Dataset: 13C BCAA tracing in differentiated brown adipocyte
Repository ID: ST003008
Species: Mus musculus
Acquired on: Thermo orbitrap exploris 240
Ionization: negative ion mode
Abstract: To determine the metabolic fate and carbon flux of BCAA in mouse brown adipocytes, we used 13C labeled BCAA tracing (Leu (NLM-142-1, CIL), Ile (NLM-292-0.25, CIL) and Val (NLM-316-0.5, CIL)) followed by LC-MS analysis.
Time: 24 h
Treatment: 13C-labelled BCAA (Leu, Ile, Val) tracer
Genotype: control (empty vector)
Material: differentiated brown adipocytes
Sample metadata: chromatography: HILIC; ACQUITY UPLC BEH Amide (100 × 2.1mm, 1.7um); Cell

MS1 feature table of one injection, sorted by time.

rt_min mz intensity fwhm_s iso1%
8.60 314.9655 8.4e4 9 -
8.60 282.9578 7.7e4 11 -
8.61 236.9881 1.7e5 10 -
8.63 209.0488 1.2e5 5 -
8.63 132.0303 7.5e4 21 -
8.64 256.9024 2.0e5 7 -
8.64 338.8923 9.3e4 7 -
8.65 235.9536 9.9e5 7 -
8.65 195.9058 6.4e5 19 -
8.65 154.9474 2.5e5 7 -
8.65 260.9759 1.3e5 22 -
8.65 552.0055 1.2e5 5 -
8.70 88.0404 2.7e5 77 -
8.71 255.1076 7.2e5 6 9
8.71 337.1108 2.4e5 5 10
8.71 179.0381 1.7e5 7 -
8.71 369.1976 1.6e5 4 -
8.71 293.0634 1.3e5 5 -
8.71 271.0815 1.2e5 5 -
8.71 131.0826 9.9e4 5 -
8.71 347.2155 9.6e4 3 -
8.79 154.9474 5.2e5 8 -
8.81 319.0636 1.1e6 4 3
8.81 227.1014 4.4e5 6 8
8.81 154.0622 2.8e5 12 -
8.81 309.1047 1.5e5 5 9
8.81 265.0572 1.3e5 4 -
8.81 134.0472 1.2e5 7 -
8.81 146.9660 1.2e5 5 -
8.81 146.1016 9.8e4 4 -
8.81 320.0623 9.7e4 5 -
8.81 313.1859 9.4e4 4 -
8.81 397.0405 8.8e4 5 -
8.82 73.0295 2.4e5 17 -
8.85 278.0006 4.8e5 75 4
8.85 179.0381 2.0e5 18 -
8.90 112.9856 6.6e5 17 -
8.92 119.0350 4.0e5 4 -
8.92 304.1880 1.2e5 4 -
8.93 154.9474 5.7e5 9 -
8.93 323.1462 2.5e5 4 18
8.97 116.9286 6.2e5 29 -
9.00 195.9058 6.6e5 13 -
9.00 112.9856 6.6e5 3 -
9.00 126.9051 1.5e5 46 -
9.08 166.9837 3.3e5 31 -
9.08 179.0381 1.8e5 4 -
9.08 305.0233 1.2e5 72 -
9.09 73.0295 2.5e5 11 -
9.14 154.9474 6.1e5 12 -
9.18 112.9856 6.8e5 14 -
9.18 179.0381 2.0e5 8 -
9.19 96.9696 2.3e5 12 -
9.23 195.9058 6.4e5 4 -
9.27 154.9474 6.2e5 5 -
9.29 73.0295 2.6e5 11 -
9.33 179.0381 2.2e5 9 -
9.33 126.9051 1.6e5 34 -
9.35 223.0200 2.5e5 90 -
9.35 283.0287 1.2e5 66 -
9.40 173.9575 5.6e5 44 -
9.42 112.9856 6.8e5 15 -
9.45 89.0258 9.7e4 4 -
9.46 179.0381 2.2e5 11 -
9.48 154.9474 7.1e5 12 -
9.49 272.8833 9.1e5 112 -
9.49 196.9028 1.1e5 70 -
9.49 288.9498 7.9e4 77 -
9.52 166.9837 4.1e5 30 -
9.53 250.9816 1.1e5 73 -
9.56 80.9168 9.7e4 78 -
9.57 195.9058 6.5e5 5 -
9.57 192.9114 2.0e5 90 -
9.57 364.8888 7.8e4 58 -
9.60 179.0381 2.1e5 7 -
9.61 263.0126 8.8e4 70 -
9.63 288.9091 2.0e5 63 -
9.63 174.9621 1.1e5 56 -
9.64 174.9550 3.8e5 5 -
9.64 350.8600 1.9e5 72 29
9.66 116.9286 5.3e5 25 -
9.66 273.8832 1.9e5 111 -
9.66 237.9503 1.5e5 80 -
9.66 165.0193 1.2e5 106 11
9.66 274.8803 7.8e4 81 -
9.67 184.0285 7.9e4 87 -
9.68 381.0090 9.7e4 60 -
9.70 246.9812 9.3e4 81 -
9.70 244.9611 8.4e4 65 -
9.71 299.0063 2.0e5 65 -
9.77 119.0350 4.5e5 11 -
9.77 234.9759 9.7e4 77 -
9.78 112.9856 7.0e5 23 -
9.78 217.0030 5.3e5 47 -
9.78 236.9531 3.6e5 86 -
9.78 73.0295 2.7e5 30 -
9.78 314.9308 2.6e5 75 -
9.78 315.9279 1.6e5 67 -
9.78 233.9787 1.3e5 72 -
9.78 355.9774 1.1e5 74 -
9.79 683.2679 2.2e5 9 26
9.79 295.9205 1.0e5 74 -
9.81 116.9286 4.7e5 5 -
9.81 391.9079 2.6e5 66 27
9.81 227.0049 2.4e5 86 -
9.82 179.0381 2.2e5 11 -
9.82 123.9021 8.6e4 68 -
9.82 155.9470 8.1e4 77 -
9.83 154.9474 7.6e5 29 -
9.83 293.1760 1.5e5 93 -
9.85 173.9575 6.4e5 38 -
9.85 234.9215 1.2e5 65 -
9.86 75.0088 2.6e5 37 -
9.86 247.9900 1.9e5 76 -
9.86 292.9460 1.8e5 74 -
9.86 311.9018 1.1e5 58 -
9.86 114.9363 1.0e5 49 -
9.87 232.9247 1.1e6 72 -
9.89 233.9243 1.8e5 70 -
9.90 310.9022 5.0e5 63 -
9.90 286.9121 4.3e5 64 -
9.90 292.8916 2.2e5 60 -
9.92 73.0295 2.8e5 21 -
9.92 336.9644 9.2e4 66 -
9.93 119.0350 4.5e5 13 -
9.93 254.9612 2.4e5 65 -
9.93 332.8596 7.6e4 55 -
9.94 210.9316 5.8e5 67 -
9.94 254.8820 2.1e5 64 -
9.94 370.8683 1.0e5 61 -
9.96 235.1816 2.6e5 11 19
9.96 252.8842 2.2e5 70 -
9.96 209.9342 1.5e5 61 19
9.97 78.9188 9.7e4 80 -
9.97 372.9704 8.1e4 12 -
9.98 196.9943 4.8e5 69 -
9.98 234.9138 9.4e4 13 -
9.98 294.9935 8.3e4 14 14
9.98 330.9018 7.7e4 13 19
10.00 135.9451 4.4e5 7 -
10.00 179.0381 2.7e5 22 -
10.00 252.9244 2.1e5 14 -
10.00 162.9559 1.7e5 15 -
10.00 348.9342 1.0e5 17 24
10.00 236.9880 8.1e4 18 -
10.01 474.8425 2.2e5 13 30
10.01 394.9740 1.9e5 17 -
10.01 396.9697 9.7e4 13 -
10.03 414.8755 2.3e5 16 28
10.03 396.8647 1.4e5 18 32
10.03 184.9379 1.2e5 69 -
10.03 96.9601 9.6e4 23 -
10.04 119.0350 3.7e5 20 -
10.08 340.9236 1.9e5 27 -
10.10 181.0094 1.2e5 22 -
10.15 336.8986 9.4e5 29 23
10.15 360.9343 9.6e4 29 26
10.18 73.0295 2.6e5 14 -
10.18 335.9023 2.6e5 28 -
10.18 418.9012 2.2e5 26 25
10.19 94.9806 7.1e5 10 -
10.25 94.9806 9.1e5 3 -
10.30 257.9248 8.5e4 39 -
10.32 276.9317 6.6e5 35 -
10.33 275.9354 1.7e5 35 -
10.33 440.8720 1.2e5 30 -
10.35 379.9086 1.2e5 28 -
10.35 277.9314 1.1e5 37 -
10.36 380.9049 2.4e5 25 23
10.37 343.8981 1.2e5 20 -
10.37 404.9414 8.6e4 27 -
10.40 241.0013 1.1e5 30 -
10.44 341.9236 9.6e4 17 -
10.46 95.9801 3.4e5 3 -
10.46 279.9606 1.2e5 14 -
10.47 357.9374 1.1e6 12 18
10.47 339.9267 8.9e5 13 -
10.47 146.9660 8.4e5 13 -
10.47 303.9970 3.2e5 12 11
10.47 356.9410 2.8e5 10 -
10.47 338.9304 2.2e5 12 -
10.47 330.9191 1.5e5 43 29
10.47 383.9338 1.4e5 10 21
10.47 303.0007 9.4e4 9 -
10.49 198.9543 1.4e5 43 -
10.49 159.0094 9.2e4 4 -
10.50 258.9211 3.2e5 40 -
10.50 179.0381 3.0e5 18 -
10.51 91.0401 1.1e6 21 3
10.51 300.9681 3.5e5 40 -
10.51 182.9886 1.9e5 15 -
10.53 71.0139 1.0e5 39 -
10.53 299.9718 9.5e4 42 -
10.54 151.0068 1.7e5 8 -
10.61 154.9474 5.2e5 18 -
10.61 159.0094 1.6e5 7 -
10.64 89.0244 1.0e6 47 -
10.65 139.9382 1.3e5 39 -
10.66 182.9886 2.5e5 9 -
10.69 121.0295 4.0e5 16 -
